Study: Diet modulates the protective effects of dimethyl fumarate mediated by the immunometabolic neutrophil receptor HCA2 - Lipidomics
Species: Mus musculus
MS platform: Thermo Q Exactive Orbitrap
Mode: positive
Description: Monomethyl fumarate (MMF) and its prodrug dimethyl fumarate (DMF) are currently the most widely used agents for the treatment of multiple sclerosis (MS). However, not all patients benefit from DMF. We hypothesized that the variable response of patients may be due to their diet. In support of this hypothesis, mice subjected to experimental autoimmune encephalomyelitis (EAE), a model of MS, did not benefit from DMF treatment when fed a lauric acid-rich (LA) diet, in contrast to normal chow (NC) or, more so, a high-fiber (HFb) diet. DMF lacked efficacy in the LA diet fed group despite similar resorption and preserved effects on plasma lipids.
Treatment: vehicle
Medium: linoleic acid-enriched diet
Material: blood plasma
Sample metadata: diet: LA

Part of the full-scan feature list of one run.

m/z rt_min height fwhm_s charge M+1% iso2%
534.391 4.81 7.2e5 11 - - -
310.309 4.81 6.7e5 8 - - -
818.588 4.81 6.2e5 16 - - -
871.548 4.81 6.0e5 42 - - -
709.447 4.81 5.1e5 11 - - -
919.585 4.81 4.9e5 11 - - -
865.813 4.81 4.6e5 51 - - -
788.542 4.81 4.4e5 24 1 60 -
954.617 4.81 4.3e5 22 - - -
957.358 4.81 4.0e5 11 - - -
946.101 4.81 4.0e5 28 - - -
1017.649 4.81 3.8e5 32 - - -
683.505 4.81 3.8e5 10 - - -
858.149 4.81 3.7e5 28 - - -
765.685 4.81 3.5e5 23 - - -
858.553 4.81 3.5e5 51 - - -
920.844 4.81 3.4e5 25 - - -
898.833 4.81 3.4e5 48 - - -
879.952 4.81 3.2e5 31 - - -
1160.228 4.81 3.1e5 14 - - -
457.959 4.81 3.1e5 18 - - -
667.476 4.86 3.5e6 17 1 34 -
712.411 4.86 3.0e6 11 1 33 -
854.558 4.86 4.9e5 111 - - -
1045.917 4.86 4.7e5 49 - - -
729.402 4.86 4.3e5 9 - - -
857.948 4.86 3.4e5 30 - - -
1138.723 4.86 3.4e5 49 - - -
871.146 4.86 3.3e5 20 - - -
882.048 4.86 3.1e5 22 - - -
1012.643 4.89 4.8e5 22 - - -
884.567 4.89 3.3e5 50 - - -
393.295 4.94 1.9e6 7 - - -
1338.708 4.94 8.5e5 9 1 60 -
1024.658 4.94 7.0e5 60 - - -
645.494 4.99 5.3e6 16 1 39 9
1316.727 4.99 1.9e6 11 1 64 27
1011.609 4.99 9.0e5 11 1 50 -
1024.404 4.99 5.0e5 54 - - -
336.324 4.99 4.5e5 8 - - -
818.517 4.99 4.2e5 46 - - -
897.564 4.99 4.0e5 45 - - -
809.711 4.99 3.9e5 19 - - -
827.120 4.99 3.9e5 27 - - -
845.132 4.99 3.6e5 30 - - -
979.372 4.99 3.5e5 36 - - -
1132.714 4.99 3.4e5 13 - - -
835.925 4.99 3.2e5 34 - - -
946.353 4.99 3.1e5 23 - - -
999.573 5.01 3.4e6 11 1 61 25
369.349 5.01 3.1e6 8 1 29 -
473.316 5.01 2.9e6 8 - - -
1006.657 5.01 2.6e6 8 1 69 26
648.457 5.01 1.9e6 11 1 36 -
604.431 5.01 1.6e6 11 1 39 -
552.307 5.01 1.5e6 11 1 32 -
1487.863 5.01 1.2e6 8 1 82 -
443.100 5.01 6.9e5 11 - - -
495.297 5.01 6.8e5 8 - - -
991.387 5.01 6.4e5 63 - - -
1035.412 5.01 5.8e5 46 - - -
994.618 5.01 5.6e5 14 1 76 60
1002.393 5.01 5.4e5 52 - - -
968.620 5.01 5.3e5 73 - - -
809.510 5.01 4.2e5 29 - - -
875.555 5.01 3.9e5 31 - - -
968.365 5.01 3.8e5 35 - - -
1034.657 5.01 3.7e5 46 - - -
862.544 5.01 3.6e5 43 - - -
827.322 5.01 3.4e5 26 - - -
827.522 5.01 3.4e5 33 - - -
911.585 5.01 3.4e5 34 - - -
855.559 5.01 3.4e5 12 - - -
791.899 5.01 3.1e5 28 - - -
836.533 5.01 3.1e5 33 - - -
511.281 5.05 1.6e6 14 1 28 -
1187.686 5.05 1.2e6 10 - - -
1067.560 5.05 8.1e5 8 1 66 -
980.379 5.05 7.3e5 61 - - -
946.607 5.05 5.6e5 77 - - -
722.531 5.05 4.5e5 28 - - -
792.571 5.05 4.4e5 8 - - -
1023.651 5.05 3.8e5 51 2 146 -
1027.648 5.05 3.5e5 8 1 78 71
1135.548 5.05 3.5e5 8 - - -
818.315 5.05 3.3e5 23 - - -
800.905 5.05 3.3e5 17 - - -
836.127 5.05 3.2e5 35 - - -
783.095 5.05 3.2e5 18 - - -
840.541 5.05 3.2e5 51 - - -
579.268 5.08 7.6e5 14 1 31 -
647.256 5.08 6.1e5 14 - - -
1012.897 5.08 5.6e5 62 2 111 -
765.484 5.08 3.9e5 37 - - -
754.528 5.12 6.0e5 10 - - -
776.512 5.12 5.2e5 10 - - -
771.555 5.12 4.3e5 10 - - -
633.496 5.21 1.7e6 12 1 38 -
621.496 5.21 1.7e6 13 1 36 -
674.475 5.21 1.3e6 12 1 38 -
665.522 5.21 6.7e5 9 - - -
643.478 5.21 6.1e5 12 - - -
655.478 5.21 5.0e5 9 - - -
1034.910 5.21 4.4e5 54 - - -
1057.174 5.21 3.4e5 51 2 99 -
971.631 5.21 3.1e5 26 - - -
934.640 5.24 6.9e6 9 1 62 20
939.595 5.24 6.1e6 9 1 61 23
955.568 5.24 4.8e6 9 1 62 25
1013.148 5.24 7.1e5 62 - - -
1001.891 5.24 5.6e5 57 - - -
1035.664 5.24 5.0e5 57 - - -
1023.904 5.24 4.1e5 43 - - -
1046.167 5.24 3.4e5 43 - - -
1056.923 5.24 3.2e5 28 1 103 -
592.433 5.28 4.8e5 14 - - -
853.537 5.28 3.6e5 46 - - -
566.417 5.33 1.6e6 12 1 34 -
564.438 5.33 1.4e6 15 1 31 -
700.494 5.33 1.3e6 19 1 42 -
1047.175 5.33 5.5e5 37 - - -
538.422 5.38 4.0e6 14 1 31 -
991.136 5.38 7.7e5 59 - - -
663.506 5.38 6.9e5 12 - - -
1024.910 5.38 6.3e5 53 - - -
560.404 5.38 6.1e5 12 - - -
854.807 5.38 5.3e5 48 - - -
979.624 5.38 4.9e5 57 - - -
1036.420 5.38 4.8e5 26 - - -
876.568 5.38 4.1e5 57 - - -
1013.905 5.45 8.5e5 51 2 110 -
694.501 5.45 7.7e5 22 - - -
866.067 5.45 7.4e5 60 - - -
1036.169 5.45 6.0e5 40 - - -
843.800 5.45 5.2e5 51 - - -
1025.667 5.45 4.8e5 32 - - -
766.504 5.45 4.2e5 32 - - -
876.819 5.45 3.7e5 51 - - -
451.338 5.48 4.5e6 10 1 27 -
1002.898 5.48 9.6e5 45 2 83 -
969.123 5.48 7.9e5 63 2 125 -
1025.162 5.48 7.9e5 45 - - -
968.872 5.48 7.4e5 60 2 96 -
510.451 5.48 6.9e5 12 - - -
1013.653 5.48 6.8e5 61 2 137 -
799.775 5.48 6.7e5 30 - - -
821.788 5.48 6.0e5 48 - - -
1025.414 5.48 5.9e5 29 - - -
832.544 5.48 5.2e5 48 - - -
1035.917 5.48 5.1e5 54 - - -
684.501 5.52 1.2e6 10 - - -
991.892 5.52 1.1e6 35 2 74 -
980.886 5.52 1.1e6 40 2 99 -
790.559 5.52 1.1e6 12 - - -
1003.150 5.52 1.0e6 32 - - -
991.639 5.52 8.3e5 48 2 145 -
979.878 5.52 8.0e5 46 - - -
990.884 5.52 6.5e5 59 - - -
832.794 5.52 6.1e5 43 - - -
924.593 5.52 4.8e5 77 - - -
1075.030 5.52 4.0e5 25 - - -
843.549 5.52 3.5e5 57 - - -
389.972 5.52 3.5e5 29 - - -
969.879 5.57 1.3e6 38 2 84 -
1031.004 5.57 1.1e6 30 - - -
980.129 5.57 8.8e5 59 2 109 -
946.858 5.57 7.3e5 54 2 125 -
910.595 5.57 6.9e5 55 - - -
788.769 5.57 6.1e5 32 - - -
935.599 5.57 5.2e5 63 2 165 -
1036.673 5.57 5.0e5 78 - - -
484.435 5.57 4.7e5 10 - - -
948.957 5.57 4.2e5 17 - - -
744.743 5.57 3.9e5 19 - - -
1060.021 5.57 3.8e5 19 3 129 -
1014.909 5.57 3.1e5 24 - - -
959.124 5.61 1.5e6 37 - - -
833.047 5.61 1.0e6 59 - - -
957.865 5.61 9.0e5 63 2 83 -
947.110 5.61 8.4e5 43 2 135 -
958.116 5.61 8.4e5 59 - - -
1233.729 5.61 8.1e5 11 - - -
1015.994 5.61 7.9e5 30 3 205 -
810.782 5.61 6.8e5 35 - - -
777.762 5.61 6.5e5 25 - - -
441.296 5.61 6.1e5 35 - - -
914.342 5.61 5.9e5 49 2 179 -
766.756 5.61 5.9e5 28 - - -
1045.346 5.61 5.7e5 25 3 136 -
963.631 5.61 5.1e5 22 - - -
799.524 5.61 4.8e5 39 - - -
919.605 5.61 4.0e5 19 - - -
934.283 5.61 3.6e5 20 - - -
971.969 5.65 1.5e6 27 3 134 -
986.644 5.65 1.3e6 27 3 158 -
925.097 5.65 8.5e5 49 2 111 -
904.093 5.65 8.0e5 39 2 69 -
935.853 5.65 7.9e5 43 2 97 -
914.091 5.65 7.9e5 52 2 169 -
902.833 5.65 6.1e5 42 2 105 -
788.517 5.65 5.2e5 34 - - -
755.749 5.65 4.2e5 33 - - -
1228.123 5.65 3.9e5 15 3 114 -
880.820 5.65 3.3e5 37 2 139 -
870.065 5.65 3.3e5 54 - - -
1153.739 5.65 3.2e5 46 3 177 -
774.563 5.70 1.7e6 16 1 53 -
957.293 5.70 1.5e6 31 3 149 -
1001.320 5.70 1.4e6 23 3 125 -
800.028 5.70 1.3e6 53 - - -
796.548 5.70 9.2e5 14 - - -
816.574 5.70 8.7e5 34 1 50 -
924.846 5.70 8.3e5 41 2 105 -
1030.671 5.70 7.8e5 31 - - -
891.826 5.70 6.6e5 37 2 85 -
881.071 5.70 6.5e5 48 2 105 -
900.091 5.70 6.2e5 22 - - -
870.316 5.70 6.1e5 33 2 111 -
889.086 5.70 5.4e5 33 2 90 -
878.332 5.70 5.4e5 28 2 89 -
1169.422 5.70 4.4e5 39 3 215 -
1183.425 5.70 4.1e5 28 - - -
859.310 5.70 3.9e5 22 2 143 -
837.802 5.70 3.8e5 48 - - -
891.573 5.70 3.7e5 34 - - -
1124.388 5.70 3.4e5 28 3 170 -
932.858 5.70 3.3e5 36 - - -
755.560 5.74 1.4e7 11 1 48 -
776.580 5.74 7.2e6 15 1 40 -
760.515 5.74 6.8e6 12 1 50 -
782.496 5.74 5.7e6 12 1 47 -
480.277 5.74 5.2e6 8 - - -
798.562 5.74 3.7e6 15 1 49 26
498.288 5.74 3.7e6 8 - - -
738.533 5.74 3.5e6 8 - - -
750.507 5.74 2.7e6 11 - - -
855.311 5.74 2.1e6 45 1 42 -
844.305 5.74 2.0e6 46 - - -
613.384 5.74 1.9e6 12 - - -
688.431 5.74 1.6e6 8 - - -
927.943 5.74 1.3e6 31 3 176 -
942.618 5.74 1.2e6 39 3 179 -
899.337 5.74 8.8e5 47 2 60 -
720.518 5.74 8.8e5 15 - - -
877.324 5.74 8.6e5 57 2 86 -
913.840 5.74 7.9e5 51 - - -
932.608 5.74 7.8e5 25 - - -
921.598 5.74 7.7e5 27 1 57 -
888.080 5.74 7.7e5 52 2 149 -
892.078 5.74 7.3e5 47 2 107 -
758.567 5.74 7.2e5 17 - - -
1183.093 5.74 6.6e5 14 1 77 58
827.047 5.74 6.4e5 36 - - -
1154.747 5.74 6.3e5 34 3 159 -
849.060 5.74 6.1e5 31 - - -
1090.043 5.74 5.9e5 49 3 195 -
1081.034 5.74 5.1e5 44 - - -
1228.795 5.74 4.8e5 39 - - -
1155.751 5.74 4.7e5 31 - - -
887.825 5.74 4.6e5 19 - - -
1198.773 5.74 4.6e5 30 3 187 -
1198.100 5.74 4.5e5 19 - - -
910.092 5.74 4.3e5 51 1 90 -
785.016 5.74 4.1e5 36 - - -
838.053 5.74 4.1e5 28 - - -
826.796 5.74 3.8e5 33 - - -
1110.048 5.74 3.5e5 52 3 136 -
1183.760 5.74 3.3e5 43 3 153 -
851.055 5.74 3.1e5 42 - - -
740.444 5.79 1.6e6 17 1 40 -
521.381 5.79 1.6e6 20 - - -
844.054 5.79 1.2e6 58 2 140 -
888.332 5.79 1.1e6 45 2 91 -
1066.694 5.79 9.4e5 42 - - -
747.536 5.79 8.8e5 9 - - -
1095.709 5.79 8.1e5 22 1 53 -
910.344 5.79 7.7e5 30 2 78 -
1119.729 5.79 7.2e5 26 - - -
902.581 5.79 6.4e5 66 2 138 -
921.350 5.79 6.2e5 25 2 69 -
882.079 5.79 6.0e5 38 - - -
859.059 5.79 5.8e5 33 1 78 -
840.048 5.79 5.8e5 28 - - -
829.293 5.79 5.5e5 42 2 114 -
871.072 5.79 5.2e5 39 - - -
757.435 5.79 5.1e5 12 - - -
1213.784 5.79 5.0e5 35 3 118 -
899.086 5.79 4.9e5 46 - - -
829.043 5.79 4.2e5 44 2 97 -
978.307 5.79 4.0e5 82 - - -
1168.414 5.79 3.6e5 27 3 135 -
1212.775 5.79 3.4e5 26 - - -
673.527 5.84 1.0e7 15 1 46 10
606.449 5.84 6.6e6 15 1 37 -
695.509 5.84 3.3e6 20 1 36 -
1344.763 5.84 1.9e6 12 1 62 -
1366.744 5.84 1.6e6 9 - - -
628.431 5.84 1.4e6 20 - - -
866.569 5.84 1.4e6 51 2 69 -
877.073 5.84 1.1e6 50 2 135 -
807.280 5.84 6.2e5 37 - - -
1120.063 5.84 6.2e5 23 - - -
1139.064 5.84 5.8e5 33 3 118 -
1051.349 5.84 4.4e5 52 - - -
1111.390 5.84 3.6e5 31 - - -
833.549 5.90 2.0e6 47 2 51 -
866.318 5.90 1.2e6 48 2 77 -
845.059 5.90 1.1e6 39 2 84 -
913.268 5.90 9.0e5 39 3 153 -
1075.368 5.90 8.8e5 44 1 98 -
856.571 5.90 8.8e5 23 - - -
1096.380 5.90 5.3e5 32 - - -
1104.718 5.90 4.8e5 52 3 149 -
837.549 5.90 4.6e5 48 - - -
815.534 5.90 3.7e5 23 - - -
580.433 5.94 1.2e7 15 1 34 -
698.472 5.94 3.5e6 15 1 43 -
602.415 5.94 2.4e6 15 - - -
811.285 5.94 2.2e6 47 2 74 -
822.292 5.94 2.1e6 47 2 82 -
844.807 5.94 1.4e6 48 2 67 -
822.041 5.94 1.3e6 56 2 138 -
855.060 5.94 1.0e6 51 1 84 -
898.591 5.94 7.9e5 39 3 149 -
309.278 5.94 6.1e5 68 - - -
859.562 5.94 5.1e5 38 - - -
733.988 5.94 4.7e5 63 - - -
1095.374 5.94 4.0e5 47 - - -
726.506 5.99 1.1e7 14 1 43 10
800.279 5.99 2.1e6 45 2 65 -
800.530 5.99 2.1e6 42 2 58 -
748.488 5.99 2.0e6 11 1 43 -
833.298 5.99 1.9e6 49 2 71 -
811.034 5.99 1.4e6 53 - - -
789.021 5.99 1.4e6 57 2 148 -
1076.038 5.99 1.2e6 31 1 56 -
855.814 5.99 8.5e5 56 - - -
1008.329 5.99 8.4e5 31 1 61 -
1096.044 5.99 6.1e5 39 - - -
1081.369 5.99 5.2e5 39 3 104 -
1155.417 5.99 4.9e5 39 - - -
848.553 5.99 4.9e5 51 - - -
766.459 5.99 4.5e5 11 - - -
818.035 5.99 4.3e5 47 - - -
794.532 5.99 3.8e5 14 - - -
804.530 5.99 3.5e5 15 - - -
1055.683 5.99 3.4e5 11 - - -
811.536 6.03 2.5e6 42 2 49 -
789.272 6.03 2.1e6 44 2 71 -
778.266 6.03 2.1e6 31 2 65 -
1046.017 6.03 1.6e6 49 3 171 -
666.492 6.03 1.5e6 11 - - -
1075.702 6.03 1.4e6 34 1 51 30
778.015 6.03 1.4e6 52 2 139 -
1060.692 6.03 1.1e6 54 3 156 -
1022.668 6.03 8.4e5 36 3 98 -
756.755 6.03 7.8e5 52 2 69 -
883.916 6.03 7.7e5 39 3 117 -
734.239 6.03 6.4e5 44 - - -
869.241 6.03 5.4e5 36 3 140 -
1080.699 6.03 5.2e5 52 1 104 -
1077.381 6.03 5.1e5 23 - - -
1067.029 6.03 5.0e5 33 - - -
826.545 6.03 4.8e5 46 - - -
854.900 6.03 4.7e5 22 - - -
804.783 6.03 4.6e5 21 - - -
1066.023 6.03 4.3e5 26 3 124 -
1067.364 6.03 3.8e5 26 - - -
850.239 6.03 3.7e5 14 - - -
1021.997 6.03 3.6e5 22 - - -
785.266 6.03 3.4e5 22 - - -
722.983 6.03 3.3e5 43 - - -
1370.776 6.03 3.1e5 14 - - -
756.002 6.08 9.7e5 38 2 125 -
978.644 6.08 9.0e5 32 3 110 -
1008.665 6.08 6.9e5 44 1 58 -
1037.007 6.08 4.5e5 41 3 134 -
1001.991 6.13 3.8e6 44 3 148 -
1016.666 6.13 3.0e6 52 3 151 -
1031.341 6.13 2.3e6 50 3 165 -
767.259 6.13 1.8e6 38 2 52 -
780.553 6.13 1.4e6 14 1 50 -
767.008 6.13 1.0e6 52 2 136 -
745.246 6.13 9.7e5 41 2 57 -
1007.994 6.13 7.6e5 44 1 68 -
1051.683 6.13 5.7e5 64 3 116 -
796.022 6.13 4.0e5 50 - - -
996.652 6.13 3.6e5 26 - - -
992.982 6.13 3.6e5 40 3 208 -
649.527 6.18 3.8e6 11 1 38 -
972.641 6.18 3.8e6 57 3 150 -
987.316 6.18 3.6e6 47 3 154 -
792.475 6.18 1.7e6 13 1 43 -
756.253 6.18 1.4e6 35 1 38 -
671.509 6.18 1.2e6 13 - - -
934.954 6.18 8.1e5 40 3 107 -
782.562 6.18 7.4e5 16 1 50 -
744.995 6.18 7.3e5 60 2 129 -
963.969 6.18 7.1e5 35 3 132 -
804.540 6.18 6.7e5 8 - - -
